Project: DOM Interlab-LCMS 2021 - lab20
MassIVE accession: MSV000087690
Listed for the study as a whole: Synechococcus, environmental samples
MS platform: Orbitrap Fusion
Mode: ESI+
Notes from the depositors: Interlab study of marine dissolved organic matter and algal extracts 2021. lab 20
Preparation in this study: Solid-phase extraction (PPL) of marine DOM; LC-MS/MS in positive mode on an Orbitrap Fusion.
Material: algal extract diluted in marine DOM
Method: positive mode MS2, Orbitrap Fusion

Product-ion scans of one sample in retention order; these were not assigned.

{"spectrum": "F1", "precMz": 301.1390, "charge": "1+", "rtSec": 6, "ms2": [[131.0841, 6], [200.7944, 10], [204.8613, 11], [209.0532, 10], [226.8904, 12], [227.1030, 11], [236.8748, 16], [236.9195, 20], [241.1192, 15], [254.8854, 19], [257.0446, 13], [301.1385, 100]]}

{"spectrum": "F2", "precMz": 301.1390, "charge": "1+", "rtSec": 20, "ms2": [[175.0031, 13], [208.8806, 19], [226.8918, 15], [236.8754, 19], [236.9189, 20], [241.0838, 15], [244.9208, 12], [254.8862, 16], [257.0441, 14], [266.9186, 13], [283.0539, 11], [283.1297, 15], [283.1655, 13], [301.1387, 100]]}

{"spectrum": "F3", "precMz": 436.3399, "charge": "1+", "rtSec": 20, "ms2": [[148.0176, 8], [148.0229, 11], [148.0284, 13], [148.0336, 23], [148.0398, 12], [148.0451, 12], [148.0505, 9], [149.0220, 100], [167.0322, 19], [184.8106, 8], [249.2669, 7], [269.1386, 7], [346.2563, 7], [420.1466, 7]]}

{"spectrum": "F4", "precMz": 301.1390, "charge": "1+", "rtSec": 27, "ms2": [[126.9795, 4], [150.8333, 6], [181.9195, 8], [211.8760, 8], [219.1356, 7], [226.8910, 9], [236.8755, 17], [236.9189, 10], [251.1255, 8], [254.8876, 10], [266.9189, 9], [272.9203, 9], [301.1387, 100]]}

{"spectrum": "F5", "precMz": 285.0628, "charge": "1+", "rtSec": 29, "ms2": [[141.0209, 13], [159.0313, 20], [185.0105, 47], [192.9092, 23], [202.8934, 20], [203.0208, 64], [220.9040, 100], [221.0312, 19], [233.8969, 26], [238.8760, 17], [238.9143, 22], [257.0664, 35], [261.8916, 22], [285.0616, 44]]}

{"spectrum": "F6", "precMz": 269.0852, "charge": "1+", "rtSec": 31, "ms2": [[143.0540, 20], [161.0644, 17], [171.0486, 18], [187.0434, 30], [194.9815, 26], [197.1004, 17], [205.0538, 40], [215.0380, 13], [221.9799, 11], [222.9757, 100], [233.0484, 13], [241.0899, 23], [259.1003, 18], [269.0845, 41]]}

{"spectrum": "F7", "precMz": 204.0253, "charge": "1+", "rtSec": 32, "ms2": [[125.0012, 7], [135.0307, 4], [138.0536, 7], [153.0143, 20], [162.9482, 4], [163.0172, 5], [163.0258, 11], [171.0249, 40], [173.0043, 11], [180.9582, 26], [181.0091, 100], [182.9883, 19], [198.9689, 7], [204.0251, 8]]}

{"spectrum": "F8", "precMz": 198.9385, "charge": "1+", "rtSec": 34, "ms2": [[125.0014, 54], [128.0179, 5], [130.0156, 91], [134.9977, 100], [148.0175, 11], [148.0259, 12], [153.0081, 60], [153.0314, 16], [158.0014, 71], [158.0132, 49], [158.0282, 6], [176.0117, 49], [176.0236, 42], [181.0290, 7]]}

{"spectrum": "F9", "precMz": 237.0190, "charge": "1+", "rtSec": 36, "ms2": [[148.0072, 21], [148.0131, 25], [148.0190, 42], [148.0258, 62], [148.0322, 95], [148.0394, 94], [148.0457, 61], [148.0524, 44], [148.0583, 23], [172.9412, 23], [182.8421, 22], [188.0479, 43], [190.9869, 100], [214.0268, 45]]}

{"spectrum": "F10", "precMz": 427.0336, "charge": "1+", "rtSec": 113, "ms2": [[212.0533, 2], [213.0848, 2], [239.1000, 1], [241.1163, 2], [244.0792, 2], [253.1158, 2], [269.1108, 34], [271.1264, 16], [283.1260, 2], [285.1058, 2], [299.1212, 5], [300.1293, 2], [409.1199, 2], [427.0325, 100]]}

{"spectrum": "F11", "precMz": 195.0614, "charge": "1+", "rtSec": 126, "ms2": [[121.0637, 3], [133.0848, 5], [135.0428, 2], [135.0793, 4], [135.0985, 6], [138.0650, 100], [149.0583, 3], [149.0947, 4], [150.0899, 2], [163.0931, 10], [177.0642, 5], [177.1007, 16], [181.0592, 3], [195.0613, 23]]}

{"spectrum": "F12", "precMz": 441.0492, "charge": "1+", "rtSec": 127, "ms2": [[223.1058, 2], [226.0691, 2], [227.1005, 1], [253.1160, 2], [258.0948, 2], [267.1316, 2], [271.0902, 2], [283.1264, 31], [285.1420, 17], [297.1420, 2], [299.1212, 3], [313.1367, 6], [314.1447, 2], [441.0483, 100]]}
